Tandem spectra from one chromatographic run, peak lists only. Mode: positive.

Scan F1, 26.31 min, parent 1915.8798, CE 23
150.0279=100; 171.2020=89; 205.9731=76; 297.9456=80; 304.0281=86; 560.6033=85; 606.8668=89; 843.3930=88; 859.0966=81; 1220.3193=79

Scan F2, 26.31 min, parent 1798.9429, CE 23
525.1301=100; 581.6589=85; 815.3223=97; 1361.6781=96

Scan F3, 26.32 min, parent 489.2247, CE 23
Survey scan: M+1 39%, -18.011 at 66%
256.2535=7; 319.1049=7; 379.9326=6; 446.8813=7; 489.2258=100

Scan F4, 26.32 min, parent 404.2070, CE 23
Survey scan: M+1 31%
95.0131=67; 110.9709=88; 136.9042=79; 227.0197=100; 309.3602=80

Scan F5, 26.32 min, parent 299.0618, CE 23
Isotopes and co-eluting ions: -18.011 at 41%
75.0741=57; 110.9549=59; 140.1387=60; 202.0657=100; 242.9044=56; 299.0619=73

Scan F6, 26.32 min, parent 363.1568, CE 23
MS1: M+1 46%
195.9542=17; 202.0890=27; 233.0544=35; 294.8786=20; 303.1802=18; 363.1560=100

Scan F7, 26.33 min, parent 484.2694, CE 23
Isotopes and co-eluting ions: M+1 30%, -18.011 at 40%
79.0337=33; 104.9665=36; 106.0248=33; 149.0797=28; 484.2753=100

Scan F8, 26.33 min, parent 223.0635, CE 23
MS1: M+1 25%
50.0629=10; 55.0321=9; 118.1324=11; 122.8705=9; 128.0678=10; 169.0235=10; 223.0639=100

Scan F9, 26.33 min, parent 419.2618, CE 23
93.1167=89; 126.9206=80; 127.8668=85; 132.1408=100; 135.8535=80; 229.0222=82; 231.1022=90; 332.2551=93; 363.0486=96; 363.0838=85

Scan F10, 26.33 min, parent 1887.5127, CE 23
161.7420=82; 171.8451=79; 234.9679=72; 449.5579=70; 556.0163=70; 572.3192=70; 923.2202=82; 1093.2626=80; 1532.9396=100; 1615.2747=99

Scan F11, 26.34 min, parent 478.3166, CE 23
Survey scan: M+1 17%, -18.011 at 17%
96.6152=98; 97.1811=93; 144.3395=86; 148.5728=86; 149.2204=92; 165.3012=100; 255.5630=84; 283.9788=91; 305.1412=100; 437.5089=88

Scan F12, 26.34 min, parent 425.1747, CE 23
96.9077=23; 150.8345=21; 386.8006=21; 425.1748=100

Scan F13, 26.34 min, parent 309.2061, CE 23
68.8187=75; 72.6432=75; 74.1155=92; 79.2289=75; 129.6111=79; 133.3429=81; 138.3808=84; 166.6744=83; 248.5497=100; 302.8694=86

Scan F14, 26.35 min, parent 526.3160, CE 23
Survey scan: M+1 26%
84.9552=100; 99.9017=90; 104.8978=77; 163.9187=74; 228.9420=98; 372.9574=88

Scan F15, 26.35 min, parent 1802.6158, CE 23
197.5665=49; 202.0887=100; 222.4635=53; 261.3450=52; 556.3862=51; 637.1803=69; 1067.8486=50; 1091.4207=58; 1415.1793=59; 1620.8696=53

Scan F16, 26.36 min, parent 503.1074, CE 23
105.9170=26; 149.0449=45; 167.0552=51; 221.0844=26; 281.0503=51; 299.0617=100; 359.0280=27; 415.0370=86; 445.8238=27; 491.3214=28

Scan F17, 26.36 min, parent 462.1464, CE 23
55.4422=100; 65.6561=88; 71.9210=100; 119.8279=89; 122.2287=93; 155.7179=94; 172.8190=93; 290.5787=97; 376.5823=95; 397.8385=96

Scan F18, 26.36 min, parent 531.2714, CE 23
56.9035=20; 82.9748=18; 101.1191=22; 101.9089=20; 280.2532=20; 388.1439=17; 531.2726=100

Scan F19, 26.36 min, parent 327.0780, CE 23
59.8933=17; 76.9210=14; 96.0717=15; 142.1687=13; 202.0890=26; 202.8001=14; 213.8084=15; 236.0747=15; 299.0829=17; 327.0786=100

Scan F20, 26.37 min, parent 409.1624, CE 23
86.1089=16; 93.8721=15; 112.0637=16; 159.0733=15; 365.8161=17; 369.3758=17; 409.1602=100

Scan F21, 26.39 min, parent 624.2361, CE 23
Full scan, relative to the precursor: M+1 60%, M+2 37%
81.9661=59; 103.1331=62; 154.9335=71; 203.0711=67; 221.0846=74; 295.1034=100; 299.2216=84; 582.8374=70

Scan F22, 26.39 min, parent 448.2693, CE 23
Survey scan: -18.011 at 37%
81.1072=86; 110.9019=83; 165.9598=93; 193.8665=89; 214.0809=81; 223.7424=100; 369.9068=85

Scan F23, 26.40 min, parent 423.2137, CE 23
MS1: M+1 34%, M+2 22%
144.8184=100; 160.0135=82; 365.3868=93; 414.2246=96

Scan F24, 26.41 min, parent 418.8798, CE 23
64.9917=86; 69.9741=87; 82.9509=80; 103.9433=100; 160.9929=79; 184.1218=83; 200.1506=83; 239.2753=92; 350.8922=100

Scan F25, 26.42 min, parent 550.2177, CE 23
79.9157=94; 133.8788=100; 240.8271=93; 329.2456=100; 403.2804=98

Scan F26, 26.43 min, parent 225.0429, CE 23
224.9784=20; 225.0433=67; 225.0564=12; 225.1963=100

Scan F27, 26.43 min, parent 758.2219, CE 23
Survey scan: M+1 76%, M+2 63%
184.0734=39; 221.0851=17; 239.0946=23; 281.0509=30; 299.0619=100; 355.0704=43; 359.0288=43; 415.0357=43; 429.0886=65; 503.1074=59

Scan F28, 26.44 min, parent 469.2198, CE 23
65.9902=12; 67.0274=12; 74.9075=12; 252.7530=11; 352.0403=15; 352.6512=12; 369.6551=12; 469.2194=100

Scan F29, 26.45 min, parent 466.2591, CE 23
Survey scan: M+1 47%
70.0806=94; 124.8603=100; 139.1145=87; 159.9917=78; 306.8211=98; 318.1073=91

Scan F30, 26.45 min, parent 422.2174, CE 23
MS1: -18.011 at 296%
65.0241=58; 68.0905=56; 117.9464=64; 184.9980=52; 202.0889=100; 288.8213=52; 304.0779=53

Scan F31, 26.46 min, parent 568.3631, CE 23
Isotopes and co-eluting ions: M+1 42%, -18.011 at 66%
63.7892=84; 72.9592=100; 77.9702=91; 100.4296=87; 111.6714=88; 313.1085=85

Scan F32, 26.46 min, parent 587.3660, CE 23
65.0885=64; 105.0701=77; 118.0129=55; 202.0890=100; 208.9587=63; 295.7808=63; 354.9288=61; 442.3118=73

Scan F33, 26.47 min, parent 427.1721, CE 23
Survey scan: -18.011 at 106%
69.0168=7; 70.1035=6; 75.0791=7; 89.0110=8; 190.8369=7; 202.0889=14; 395.1404=7; 427.1732=100

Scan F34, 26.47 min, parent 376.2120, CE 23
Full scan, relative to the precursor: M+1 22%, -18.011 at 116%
66.0595=94; 77.9651=79; 126.9489=78; 209.1167=92; 224.0764=81; 232.1069=92; 287.7285=88; 296.0094=99; 376.2159=100

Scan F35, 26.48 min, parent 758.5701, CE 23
184.0732=55; 221.0846=20; 239.0950=17; 281.0507=38; 299.0618=100; 355.0700=37; 359.0291=35; 415.0371=42; 429.0885=55; 503.1071=58

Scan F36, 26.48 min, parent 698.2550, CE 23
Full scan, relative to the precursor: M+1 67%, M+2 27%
143.8199=62; 221.0849=78; 234.0620=53; 295.1021=100; 367.7724=59; 369.1235=99; 381.0111=54; 594.7053=56; 620.9229=57; 679.5507=56

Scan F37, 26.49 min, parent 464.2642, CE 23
61.9787=96; 116.1218=88; 132.8652=86; 233.7999=89; 357.3167=100

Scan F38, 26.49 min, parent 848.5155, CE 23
158.1321=87; 244.9069=99; 364.9310=100; 522.9809=99; 705.1436=98

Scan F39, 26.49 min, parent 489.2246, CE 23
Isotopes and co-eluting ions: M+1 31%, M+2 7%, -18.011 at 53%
52.9852=2; 117.0635=2; 122.8299=2; 141.0889=2; 152.8969=2; 284.9907=2; 355.2222=2; 489.2253=100

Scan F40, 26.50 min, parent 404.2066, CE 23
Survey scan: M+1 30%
86.8722=100; 139.8982=76; 139.9209=75; 195.9067=83; 273.9912=83

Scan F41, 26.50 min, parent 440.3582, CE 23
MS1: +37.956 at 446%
53.7023=85; 54.1142=85; 55.1648=87; 57.0206=86; 121.4914=86; 126.6344=77; 144.3956=78; 151.2611=100; 316.9188=87

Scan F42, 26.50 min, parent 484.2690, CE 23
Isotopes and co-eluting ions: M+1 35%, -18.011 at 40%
89.0597=15; 93.0822=10; 177.1116=15; 209.1178=11; 467.3579=24; 484.2747=100

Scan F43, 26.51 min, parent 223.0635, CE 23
71.8927=9; 161.0108=11; 207.0342=13; 223.0635=100

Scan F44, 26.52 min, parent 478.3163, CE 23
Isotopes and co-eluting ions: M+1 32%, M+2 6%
51.7080=78; 75.2079=78; 76.3717=100; 97.1679=93; 97.2054=85; 98.8467=88; 106.6196=87; 139.3483=85; 221.3725=76; 457.2546=83

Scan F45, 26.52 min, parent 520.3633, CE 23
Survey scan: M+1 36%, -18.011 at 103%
62.0512=74; 127.9769=86; 155.9283=93; 226.2095=81; 316.9965=88; 334.1202=89; 431.8826=100

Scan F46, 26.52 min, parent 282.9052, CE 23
63.0313=66; 90.0017=64; 171.0628=55; 202.0659=100

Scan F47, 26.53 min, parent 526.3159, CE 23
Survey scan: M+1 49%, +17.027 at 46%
61.9874=61; 73.0190=58; 88.9780=62; 92.9416=59; 104.0654=54; 133.0860=94; 168.9888=59; 327.2016=100

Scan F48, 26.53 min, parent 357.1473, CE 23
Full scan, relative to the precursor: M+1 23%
73.0469=10; 342.7433=9; 357.1468=100

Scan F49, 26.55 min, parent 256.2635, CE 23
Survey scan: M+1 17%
256.2633=100

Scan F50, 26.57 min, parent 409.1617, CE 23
151.0948=9; 202.9496=9; 267.9014=10; 318.7917=14; 409.1615=100

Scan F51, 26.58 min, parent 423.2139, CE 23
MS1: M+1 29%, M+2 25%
63.0177=2; 89.0597=4; 103.0784=2; 133.0858=3; 147.8556=1; 195.0894=2; 203.0708=1; 220.0022=2; 423.2139=100

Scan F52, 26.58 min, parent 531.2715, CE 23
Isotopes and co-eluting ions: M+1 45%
72.9375=5; 73.9279=5; 88.9782=6; 159.9846=5; 244.0222=6; 269.0411=5; 439.7422=5; 531.2722=100

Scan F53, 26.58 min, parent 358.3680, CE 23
150.1277=5; 191.1065=6; 262.1303=4; 265.3050=5; 271.0450=5; 358.3677=100

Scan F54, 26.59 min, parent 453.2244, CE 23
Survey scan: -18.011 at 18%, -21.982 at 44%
64.9958=6; 93.0859=6; 109.0913=7; 202.0658=12; 249.7939=6; 319.0218=6; 324.1247=6; 385.1776=8; 409.8814=6; 453.2249=100

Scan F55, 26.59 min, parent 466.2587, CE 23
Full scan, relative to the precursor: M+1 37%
51.9964=86; 52.9781=94; 66.9404=91; 84.9868=95; 213.1999=100; 441.0691=88

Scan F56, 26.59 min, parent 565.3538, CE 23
216.9210=100; 225.0458=92; 245.9518=92; 458.7605=88

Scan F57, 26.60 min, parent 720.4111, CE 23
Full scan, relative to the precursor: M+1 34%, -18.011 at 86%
175.1128=82; 259.7316=100; 583.9547=98; 667.6369=92

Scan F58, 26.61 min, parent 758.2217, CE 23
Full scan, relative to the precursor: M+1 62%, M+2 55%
221.0838=20; 225.0434=15; 239.0952=16; 281.0508=37; 299.0617=100; 355.0696=41; 359.0279=32; 415.0362=43; 429.0884=71; 503.1077=57

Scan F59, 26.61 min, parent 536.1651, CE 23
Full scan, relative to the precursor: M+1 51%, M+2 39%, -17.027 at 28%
134.1184=25; 171.1395=25; 281.0518=51; 299.0613=100; 415.0376=62; 424.1175=32; 503.1078=30

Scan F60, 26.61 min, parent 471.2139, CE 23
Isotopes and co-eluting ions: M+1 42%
72.9012=4; 97.8830=5; 197.1526=4; 202.0658=7; 239.2731=4; 282.6986=4; 302.0772=4; 326.8775=4; 383.7292=4; 471.2138=100

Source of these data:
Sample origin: Homo sapiens
Acquired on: Thermo Orbitrap Exploris 240
Material: cultured fibroblast cells
Strain: HFF-hTERT fibroblasts
Time: 72 hours post infection
Treatment: mock infection
Sample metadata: infection status: Uninfected
Study: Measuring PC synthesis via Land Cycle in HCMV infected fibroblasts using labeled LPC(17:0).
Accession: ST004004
